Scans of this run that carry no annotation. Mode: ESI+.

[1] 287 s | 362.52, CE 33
TOP (above 50% of base peak) | 300.39
HIGH (20-50%) | 256.36, 301.42
MID (5-20%) | 344.46, 257.32

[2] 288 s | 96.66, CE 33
TOP (above 50% of base peak) | 96.86
LOW (below 5%) | 68.90

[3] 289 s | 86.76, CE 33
TOP (above 50% of base peak) | 86.98, 85.93

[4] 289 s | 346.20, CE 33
TOP (above 50% of base peak) | 213.00, 293.30, 275.28
HIGH (20-50%) | 311.05, 172.91
MID (5-20%) | 195.08, 155.08, 292.69

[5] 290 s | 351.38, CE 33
TOP (above 50% of base peak) | 333.26
HIGH (20-50%) | 281.17, 235.17, 334.25
MID (5-20%) | 253.11, 315.34, 195.18, 236.17
LOW (below 5%) | 282.02

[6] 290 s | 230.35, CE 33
TOP (above 50% of base peak) | 212.24
MID (5-20%) | 213.39

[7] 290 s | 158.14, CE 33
TOP (above 50% of base peak) | 158.13, 101.96
LOW (below 5%) | 139.05, 116.11, 90.72

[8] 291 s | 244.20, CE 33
TOP (above 50% of base peak) | 226.26

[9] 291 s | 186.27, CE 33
TOP (above 50% of base peak) | 71.00, 56.79, 84.86
HIGH (20-50%) | 169.15
MID (5-20%) | 167.01, 98.99, 109.85, 168.13, 112.98, 157.17

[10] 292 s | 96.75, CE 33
TOP (above 50% of base peak) | 96.93
LOW (below 5%) | 69.05

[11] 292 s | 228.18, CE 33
TOP (above 50% of base peak) | 193.08, 211.20, 175.21
HIGH (20-50%) | 210.29

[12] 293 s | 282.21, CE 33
TOP (above 50% of base peak) | 250.19
MID (5-20%) | 251.20

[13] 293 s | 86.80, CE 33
TOP (above 50% of base peak) | 86.87
LOW (below 5%) | 68.96

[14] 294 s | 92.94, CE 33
TOP (above 50% of base peak) | 92.84
HIGH (20-50%) | 60.84

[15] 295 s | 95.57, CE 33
TOP (above 50% of base peak) | 95.84
HIGH (20-50%) | 94.88

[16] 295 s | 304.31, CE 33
TOP (above 50% of base peak) | 286.88
HIGH (20-50%) | 285.26, 286.21
MID (5-20%) | 199.07, 212.17, 267.36, 121.86

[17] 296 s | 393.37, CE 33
TOP (above 50% of base peak) | 361.30
MID (5-20%) | 362.32

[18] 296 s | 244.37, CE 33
TOP (above 50% of base peak) | 226.33
MID (5-20%) | 227.29

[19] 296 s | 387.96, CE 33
TOP (above 50% of base peak) | 369.32, 371.25
HIGH (20-50%) | 370.32, 281.09, 355.14, 352.41, 351.46, 329.59, 341.50, 263.07
MID (5-20%) | 241.00, 318.85, 287.13, 340.80, 268.93, 265.13, 368.05, 356.31, 353.24, 297.37, 163.20, 378.20, 331.38, 299.54, 245.20, 300.48, 282.10, 137.30

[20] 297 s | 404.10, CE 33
TOP (above 50% of base peak) | 387.10

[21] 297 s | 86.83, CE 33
TOP (above 50% of base peak) | 86.87
LOW (below 5%) | 69.04

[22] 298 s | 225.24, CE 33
TOP (above 50% of base peak) | 99.95
MID (5-20%) | 143.03
LOW (below 5%) | 101.12

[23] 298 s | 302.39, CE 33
TOP (above 50% of base peak) | 284.40
HIGH (20-50%) | 285.37
MID (5-20%) | 106.04, 258.30, 102.00

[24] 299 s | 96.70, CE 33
TOP (above 50% of base peak) | 95.88
HIGH (20-50%) | 96.84

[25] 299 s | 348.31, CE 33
TOP (above 50% of base peak) | 212.95, 172.99, 295.15
HIGH (20-50%) | 285.36, 313.31, 155.05
MID (5-20%) | 312.67, 195.16, 284.62, 331.20, 329.40, 330.24
LOW (below 5%) | 277.17, 286.40

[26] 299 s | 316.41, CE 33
TOP (above 50% of base peak) | 105.94, 298.40
MID (5-20%) | 299.43, 280.33
LOW (below 5%) | 106.98

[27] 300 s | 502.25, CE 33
TOP (above 50% of base peak) | 305.22
HIGH (20-50%) | 287.34, 269.39
MID (5-20%) | 449.35, 467.36, 483.57, 484.49, 229.32

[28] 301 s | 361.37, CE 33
TOP (above 50% of base peak) | 219.12, 343.13
HIGH (20-50%) | 298.39
MID (5-20%) | 344.31, 220.26, 315.29
LOW (below 5%) | 299.29

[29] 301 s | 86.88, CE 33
TOP (above 50% of base peak) | 86.89
LOW (below 5%) | 68.91

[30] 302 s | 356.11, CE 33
TOP (above 50% of base peak) | 196.92, 338.08
HIGH (20-50%) | 321.03
MID (5-20%) | 303.38, 195.16, 161.06

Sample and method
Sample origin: Nicotiana tabacum
Strain: White Burley
Method: LC-MS positive ion mode, Thermo LTQ
Material: leaf
Project: M-CMV infected Nicotiana tabacum
